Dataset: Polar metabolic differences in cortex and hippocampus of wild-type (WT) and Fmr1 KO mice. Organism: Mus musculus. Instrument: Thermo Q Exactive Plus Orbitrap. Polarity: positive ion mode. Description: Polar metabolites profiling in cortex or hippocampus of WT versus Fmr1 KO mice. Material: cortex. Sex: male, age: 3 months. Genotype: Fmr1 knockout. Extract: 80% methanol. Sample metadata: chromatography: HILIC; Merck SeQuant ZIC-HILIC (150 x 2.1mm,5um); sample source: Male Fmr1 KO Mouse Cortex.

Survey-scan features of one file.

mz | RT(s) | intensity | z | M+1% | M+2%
74.097 | 6 | 6.3e6 | - | - | -
144.982 | 6 | 5.7e6 | 1 | 4 | 46
172.112 | 9 | 6.7e5 | - | - | -
144.982 | 15 | 4.0e6 | 1 | 4 | 45
88.076 | 15 | 3.6e6 | - | - | -
157.079 | 15 | 1.6e6 | 1 | 8 | -
149.023 | 16 | 1.4e6 | - | - | -
118.086 | 25 | 6.2e6 | - | - | -
74.097 | 25 | 4.8e6 | - | - | -
158.096 | 25 | 3.6e6 | - | - | -
155.154 | 25 | 2.6e6 | - | - | -
171.113 | 25 | 1.4e6 | - | - | -
103.956 | 32 | 8.0e5 | - | - | -
74.097 | 34 | 5.0e6 | - | - | -
88.076 | 34 | 3.7e6 | - | - | -
104.107 | 41 | 1.1e6 | - | - | -
74.097 | 54 | 4.5e6 | - | - | -
104.107 | 54 | 1.2e6 | - | - | -
171.149 | 56 | 7.5e6 | - | - | -
144.982 | 56 | 5.7e6 | 1 | 4 | 48
158.096 | 56 | 3.7e6 | - | - | -
155.154 | 56 | 2.9e6 | - | - | -
215.154 | 56 | 2.4e6 | 1 | 15 | -
123.055 | 56 | 2.1e6 | - | - | -
136.062 | 56 | 7.1e5 | - | - | -
118.086 | 61 | 6.8e6 | - | - | -
171.113 | 63 | 1.6e6 | - | - | -
113.108 | 63 | 1.0e6 | - | - | -
158.096 | 67 | 3.5e6 | - | - | -
171.149 | 70 | 7.5e6 | - | - | -
144.982 | 70 | 7.5e6 | 1 | 4 | 45
74.097 | 70 | 5.6e6 | - | - | -
103.956 | 70 | 8.7e5 | - | - | -
123.055 | 72 | 2.1e6 | - | - | -
98.985 | 72 | 1.1e6 | - | - | -
158.096 | 76 | 2.8e6 | - | - | -
157.079 | 76 | 1.7e6 | - | - | -
130.159 | 77 | 9.3e6 | 1 | 8 | -
144.982 | 77 | 5.4e6 | - | - | -
146.980 | 77 | 2.5e6 | 1 | 5 | -
103.956 | 77 | 6.8e5 | - | - | -
74.097 | 79 | 4.8e6 | - | - | -
104.107 | 79 | 1.4e6 | - | - | -
599.503 | 85 | 7.3e5 | 1 | 46 | 10
887.564 | 85 | 6.5e5 | 1 | 59 | 15
836.543 | 86 | 7.5e6 | 1 | 51 | 15
627.534 | 86 | 3.1e6 | 1 | 46 | 10
904.590 | 86 | 1.1e6 | 1 | 47 | 15
790.560 | 86 | 8.4e5 | 1 | 52 | -
663.453 | 86 | 7.4e5 | 1 | 41 | 14
748.527 | 88 | 6.8e5 | 1 | 56 | -
782.569 | 89 | 1.5e6 | 1 | 48 | 16
810.600 | 89 | 1.1e6 | 1 | 49 | 16
792.553 | 89 | 1.0e6 | 1 | 50 | 16
768.553 | 89 | 9.6e5 | 1 | 53 | 14
732.554 | 89 | 9.1e5 | 1 | 44 | -
806.569 | 89 | 7.3e5 | 1 | 60 | -
706.538 | 89 | 6.7e5 | 1 | 39 | 11
760.584 | 91 | 5.9e6 | 1 | 45 | 18
734.569 | 91 | 5.1e6 | 1 | 44 | 11
731.605 | 91 | 3.1e6 | 1 | 46 | 11
366.139 | 91 | 2.6e6 | 1 | 16 | -
788.615 | 91 | 6.9e5 | 1 | 48 | 13
394.289 | 92 | 6.6e5 | - | - | -
144.982 | 93 | 2.9e6 | - | - | -
393.286 | 96 | 2.7e6 | - | - | -
376.259 | 96 | 2.1e6 | 1 | 23 | 3
548.540 | 96 | 1.0e6 | 1 | 45 | 11
566.550 | 96 | 7.5e5 | 1 | 37 | -
657.234 | 98 | 1.5e7 | 1 | 29 | 7
919.492 | 98 | 2.1e6 | 2 | 106 | -
292.102 | 98 | 1.9e6 | 1 | 12 | -
258.243 | 104 | 1.7e6 | 1 | 17 | -
370.258 | 108 | 2.6e6 | 1 | 20 | -
524.371 | 108 | 8.5e5 | 1 | 34 | -
155.154 | 109 | 2.0e6 | - | - | -
335.221 | 109 | 1.7e6 | 1 | 21 | -
157.079 | 109 | 1.5e6 | 1 | 7 | -
317.211 | 109 | 1.5e6 | 1 | 24 | -
215.154 | 109 | 1.4e6 | 1 | 15 | -
522.355 | 109 | 7.6e5 | 1 | 30 | -
496.340 | 111 | 6.6e6 | 1 | 26 | 4
158.096 | 111 | 2.7e6 | 1 | 12 | -
104.107 | 111 | 1.3e6 | - | - | -
233.117 | 112 | 2.1e6 | 1 | 16 | 6
251.128 | 112 | 1.6e6 | 1 | 15 | -
163.112 | 112 | 9.0e5 | 1 | 13 | -
290.269 | 114 | 1.6e6 | 1 | 17 | -
261.127 | 114 | 6.5e5 | - | - | -
344.279 | 117 | 8.1e5 | 1 | 21 | -
144.982 | 118 | 2.6e6 | - | - | -
146.980 | 118 | 1.1e6 | - | - | -
226.180 | 120 | 3.1e6 | 1 | 12 | -
244.191 | 120 | 1.1e6 | 1 | 11 | -
274.092 | 122 | 5.1e6 | 1 | 12 | 2
292.103 | 122 | 2.2e6 | 1 | 11 | -
948.330 | 122 | 6.5e5 | 1 | 45 | 16
239.139 | 124 | 2.6e6 | 1 | 12 | -
231.170 | 124 | 1.1e6 | - | - | -
120.081 | 124 | 7.3e5 | - | - | -
